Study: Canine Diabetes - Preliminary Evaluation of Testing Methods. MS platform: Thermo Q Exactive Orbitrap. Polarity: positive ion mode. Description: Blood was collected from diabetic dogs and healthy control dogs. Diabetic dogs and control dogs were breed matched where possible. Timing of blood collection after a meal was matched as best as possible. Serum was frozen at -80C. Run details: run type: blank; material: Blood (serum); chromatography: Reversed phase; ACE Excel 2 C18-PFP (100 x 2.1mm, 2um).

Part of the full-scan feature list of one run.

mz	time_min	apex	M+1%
323.1455	10.15	1.2e5	22
79.0178	10.16	2.1e5	-
213.1456	10.16	6.4e5	13
191.1637	10.16	4.1e5	12
311.1456	10.16	1.9e5	-
83.5168	10.17	2.0e5	-
90.0086	10.17	9.1e4	-
143.1063	10.17	1.5e5	-
90.5068	10.17	4.2e5	-
347.2294	10.17	1.4e5	21
82.5371	10.18	3.4e5	-
141.1272	10.18	9.2e4	-
73.5316	10.18	1.5e5	-
89.0080	10.18	1.3e5	-
83.5169	10.19	2.3e5	-
77.9985	10.19	1.3e5	-
88.5089	10.19	9.9e4	-
90.5067	10.20	4.6e5	-
102.1405	10.20	8.7e4	-
79.0178	10.20	2.1e5	-
73.5316	10.20	1.5e5	-
82.0221	10.21	6.1e5	-
101.9256	10.21	1.0e5	-
102.0061	10.21	3.2e5	-
73.5316	10.22	1.5e5	-
82.5371	10.22	3.9e5	-
349.2575	10.23	1.7e5	22
82.0221	10.23	5.7e5	-
90.5067	10.23	4.8e5	-
82.5371	10.23	3.2e5	-
214.6190	10.23	1.0e5	-
73.5316	10.24	1.6e5	-
88.0756	10.25	2.6e5	-
152.9468	10.25	8.9e4	-
92.5223	10.25	3.6e5	-
73.5316	10.25	1.5e5	-
82.0191	10.25	1.4e5	-
82.5371	10.26	3.1e5	-
89.0081	10.26	1.3e5	-
83.5168	10.27	2.4e5	-
82.5371	10.28	3.2e5	-
83.5168	10.28	2.3e5	-
89.0081	10.28	1.5e5	-
265.0812	10.28	1.4e5	-
73.5316	10.29	1.4e5	-
82.0221	10.29	6.0e5	-
106.0287	10.29	2.1e5	-
77.9985	10.29	1.4e5	-
193.0442	10.29	1.3e5	-
89.0079	10.30	1.3e5	-
82.0220	10.31	6.3e5	-
79.0178	10.31	2.3e5	-
89.0081	10.31	1.6e5	-
82.5371	10.32	3.6e5	-
83.5168	10.32	2.2e5	-
94.5456	10.32	2.3e5	-
500.3783	10.32	2.1e5	32
234.1457	10.32	1.0e5	-
99.0138	10.33	2.4e5	-
73.5316	10.33	1.5e5	-
311.1456	10.33	1.5e5	-
82.0221	10.34	6.1e5	-
171.1376	10.34	1.2e5	-
227.1274	10.34	1.2e5	-
102.0068	10.35	2.9e5	-
95.0438	10.35	2.9e5	-
91.5045	10.35	2.0e5	-
97.0760	10.36	2.1e5	-
82.5371	10.37	3.4e5	-
83.5168	10.37	2.3e5	-
89.0081	10.37	1.3e5	-
242.6321	10.37	9.1e4	-
82.0220	10.38	5.8e5	-
387.2729	10.38	1.8e5	27
427.2656	10.38	1.5e5	22
73.5316	10.38	1.4e5	-
317.1484	10.38	9.4e4	23
103.5316	10.38	1.1e5	-
291.2158	10.38	2.3e5	14
313.1976	10.38	1.9e5	-
308.2422	10.38	1.5e5	23
89.0080	10.39	1.6e5	-
73.5316	10.39	1.4e5	-
90.5068	10.41	5.1e5	-
82.0221	10.42	6.0e5	-
89.0080	10.42	1.5e5	-
169.0750	10.43	1.9e5	15
217.1430	10.43	1.5e5	-
199.1324	10.43	1.3e5	-
83.5168	10.44	2.1e5	-
79.0178	10.44	2.0e5	-
369.1878	10.44	1.1e5	-
88.5090	10.44	9.2e4	-
73.5316	10.44	1.5e5	-
123.0802	10.45	1.7e5	-
92.5223	10.46	3.8e5	-
82.5371	10.46	3.1e5	-
95.0438	10.46	2.6e5	-
405.2837	10.46	6.1e5	26
102.0077	10.46	2.9e5	-
387.2730	10.46	2.4e5	24
422.3104	10.46	1.9e5	22
242.6321	10.46	4.1e5	29
222.1188	10.46	1.5e5	23
82.0221	10.47	6.4e5	-
79.0178	10.48	1.8e5	-
82.5371	10.48	3.0e5	-
155.1063	10.48	2.3e5	-
83.5168	10.48	2.0e5	-
167.5751	10.49	1.0e5	-
95.0438	10.49	2.8e5	-
90.0085	10.50	1.0e5	-
91.5045	10.51	2.1e5	-
82.0221	10.52	5.2e5	-
82.5371	10.52	2.9e5	-
90.5067	10.53	5.4e5	-
89.0081	10.53	1.6e5	-
82.0221	10.53	5.1e5	-
182.5986	10.54	2.9e5	31
369.1877	10.54	8.7e4	16
82.0221	10.56	5.9e5	-
73.5316	10.56	1.6e5	-
90.5067	10.56	5.3e5	-
83.5168	10.56	2.0e5	-
88.5089	10.56	9.1e4	-
77.9985	10.57	1.2e5	-
102.1413	10.57	9.3e4	-
73.5316	10.58	1.4e5	-
387.2730	10.58	4.4e5	20
242.6320	10.58	4.0e5	25
405.2835	10.58	3.7e5	23
422.3102	10.58	2.4e5	23
222.1187	10.58	1.7e5	23
281.0760	10.58	1.8e5	-
235.1298	10.58	1.5e5	-
82.5371	10.59	3.0e5	-
79.0177	10.59	1.7e5	-
213.1479	10.59	1.1e5	-
230.1744	10.60	1.5e5	-
323.1455	10.60	1.7e5	27
83.5168	10.60	1.8e5	-
209.1531	10.61	1.8e5	-
102.0073	10.62	3.0e5	-
82.0221	10.63	5.5e5	-
90.5067	10.63	5.9e5	-
82.5371	10.63	3.1e5	-
95.0438	10.63	2.6e5	-
83.5168	10.63	2.2e5	-
89.0080	10.63	1.8e5	-
73.5316	10.63	1.6e5	-
91.5044	10.64	2.3e5	-
155.1427	10.64	1.7e5	-
601.1883	10.65	9.8e4	-
82.5371	10.65	3.0e5	-
79.0178	10.65	1.9e5	-
214.1795	10.66	2.0e5	-
83.5168	10.66	1.9e5	-
199.1800	10.66	1.8e5	18
180.5284	10.67	5.4e5	19
99.0138	10.67	2.0e5	-
359.1203	10.67	1.9e5	-
201.0417	10.67	1.4e5	24
95.0438	10.67	2.6e5	-
73.5316	10.67	1.5e5	-
82.0192	10.67	1.1e5	-
83.5168	10.68	2.1e5	-
89.0081	10.68	1.6e5	-
82.5371	10.69	2.7e5	-
210.1847	10.70	3.9e5	15
250.1770	10.70	9.8e4	-
90.5067	10.70	5.5e5	-
236.1615	10.70	2.3e5	-
77.9985	10.70	9.7e4	-
91.5044	10.71	2.4e5	-
232.1902	10.71	9.1e4	-
558.4203	10.71	2.2e5	-
73.5316	10.71	1.2e5	-
90.5067	10.72	6.1e5	-
82.5371	10.72	2.7e5	-
83.5168	10.72	2.1e5	-
90.5031	10.73	9.3e4	-
102.1408	10.73	9.7e4	-
91.5044	10.74	2.8e5	-
95.0438	10.74	2.7e5	-
101.9255	10.74	1.1e5	-
73.5316	10.74	1.4e5	-
227.1634	10.74	1.1e5	-
82.0221	10.75	5.6e5	-
124.5434	10.75	2.3e5	-
131.5523	10.75	8.9e4	-
89.0081	10.76	1.8e5	-
99.0138	10.76	1.5e5	-
311.1456	10.76	1.0e5	-
83.5168	10.77	2.0e5	-
82.5371	10.78	2.9e5	-
99.0138	10.79	1.6e5	-
327.1404	10.79	1.9e5	20
90.5067	10.79	6.3e5	-
193.9732	10.79	1.8e5	-
89.0081	10.79	1.7e5	-
